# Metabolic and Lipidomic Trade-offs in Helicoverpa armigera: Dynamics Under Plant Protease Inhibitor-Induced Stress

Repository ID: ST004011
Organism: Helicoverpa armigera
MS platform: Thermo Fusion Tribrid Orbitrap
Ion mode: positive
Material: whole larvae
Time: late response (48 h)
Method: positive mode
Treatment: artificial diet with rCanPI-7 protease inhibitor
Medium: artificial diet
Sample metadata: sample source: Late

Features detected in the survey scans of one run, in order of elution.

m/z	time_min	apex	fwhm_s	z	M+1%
571.434	8.53	7.0e4	20	-	-
577.445	8.53	6.2e4	11	-	-
906.545	8.53	6.0e4	17	-	-
352.897	8.53	5.7e4	34	-	-
566.418	8.53	5.4e4	9	-	-
802.560	8.53	5.3e4	32	-	-
623.508	8.53	4.7e4	7	-	-
604.494	8.56	5.1e4	22	-	-
360.324	8.59	1.1e6	9	1	23
697.659	8.59	3.6e5	7	1	46
321.315	8.59	1.6e5	11	-	-
587.468	8.59	6.5e4	32	-	-
671.513	8.59	4.7e4	33	-	-
585.492	8.59	4.6e4	24	-	-
729.539	8.63	7.5e5	13	1	51
962.675	8.63	4.5e5	7	1	73
961.652	8.63	4.4e5	11	1	29
730.502	8.63	3.6e5	24	1	45
429.373	8.63	2.5e5	11	1	33
751.522	8.63	2.4e5	13	-	-
669.470	8.63	1.6e5	15	1	42
766.708	8.63	1.2e5	7	-	-
1007.583	8.63	1.1e5	9	-	-
322.310	8.63	9.9e4	13	-	-
898.545	8.63	8.2e4	22	1	55
233.659	8.63	7.5e4	7	-	-
676.511	8.63	4.9e4	15	-	-
551.467	8.66	4.0e5	28	1	36
774.531	8.66	2.7e5	22	1	58
766.466	8.66	1.7e5	22	1	71
580.434	8.66	1.4e5	15	1	34
395.367	8.66	1.2e5	15	-	-
586.541	8.66	1.1e5	17	1	58
795.535	8.66	1.0e5	19	-	-
585.593	8.66	7.4e4	13	-	-
789.533	8.66	7.1e4	20	-	-
658.486	8.66	7.0e4	11	-	-
577.869	8.66	6.2e4	13	-	-
819.509	8.66	5.6e4	11	1	67
427.252	8.66	5.2e4	11	-	-
834.062	8.66	4.2e4	11	-	-
571.461	8.66	4.1e4	33	-	-
635.500	8.69	1.0e6	15	1	41
714.508	8.69	2.6e5	22	1	49
379.259	8.69	1.9e5	17	-	-
651.519	8.69	1.1e5	17	-	-
657.482	8.69	9.3e4	13	-	-
826.597	8.69	7.4e4	26	-	-
659.500	8.69	7.4e4	7	-	-
945.565	8.69	6.4e4	37	-	-
702.214	8.69	5.6e4	13	-	-
755.561	8.69	4.3e4	17	-	-
647.513	8.72	5.2e5	17	1	40
419.316	8.72	4.5e5	35	-	-
874.545	8.72	3.7e5	17	1	48
768.514	8.72	2.7e5	15	1	64
670.553	8.72	1.3e5	18	-	-
689.476	8.72	1.0e5	18	1	37
768.023	8.72	7.6e4	17	-	-
745.507	8.72	7.6e4	17	2	72
415.147	8.72	7.0e4	17	-	-
778.500	8.72	6.2e4	30	-	-
857.519	8.72	5.5e4	17	-	-
756.518	8.75	1.1e6	22	1	46
431.193	8.75	1.6e5	11	1	43
683.498	8.75	1.3e5	15	1	53
431.201	8.75	7.6e4	13	-	-
767.522	8.75	4.9e4	26	-	-
400.415	8.75	4.8e4	15	-	-
929.543	8.75	4.5e4	33	-	-
721.573	8.75	4.2e4	15	-	-
615.487	8.75	4.1e4	35	-	-
672.490	8.78	3.6e5	45	-	-
510.488	8.78	2.0e5	33	-	-
442.301	8.78	9.0e4	31	-	-
553.483	8.78	7.0e4	28	-	-
888.534	8.78	5.6e4	18	-	-
580.458	8.78	5.3e4	22	-	-
790.589	8.78	4.9e4	59	-	-
663.532	8.81	1.0e6	15	1	45
740.523	8.81	5.9e5	20	1	52
744.540	8.81	1.1e5	11	1	45
890.550	8.81	5.1e4	24	-	-
723.997	8.81	4.9e4	22	-	-
601.315	8.81	4.8e4	17	-	-
334.303	8.81	4.6e4	171	-	-
469.329	8.81	4.2e4	9	-	-
394.353	8.81	4.2e4	24	-	-
477.394	8.81	4.1e4	11	-	-
574.377	8.84	1.0e6	13	1	33
685.516	8.84	7.5e5	11	1	44
405.275	8.84	2.8e5	11	1	26
591.404	8.84	1.9e5	11	1	31
806.497	8.84	5.9e4	15	-	-
781.577	8.84	4.2e4	11	-	-
297.279	8.87	4.6e5	13	1	22
468.478	8.87	3.8e5	15	1	31
441.298	8.87	2.5e5	35	-	-
826.539	8.87	2.2e5	15	1	57
579.499	8.87	2.2e5	22	-	-
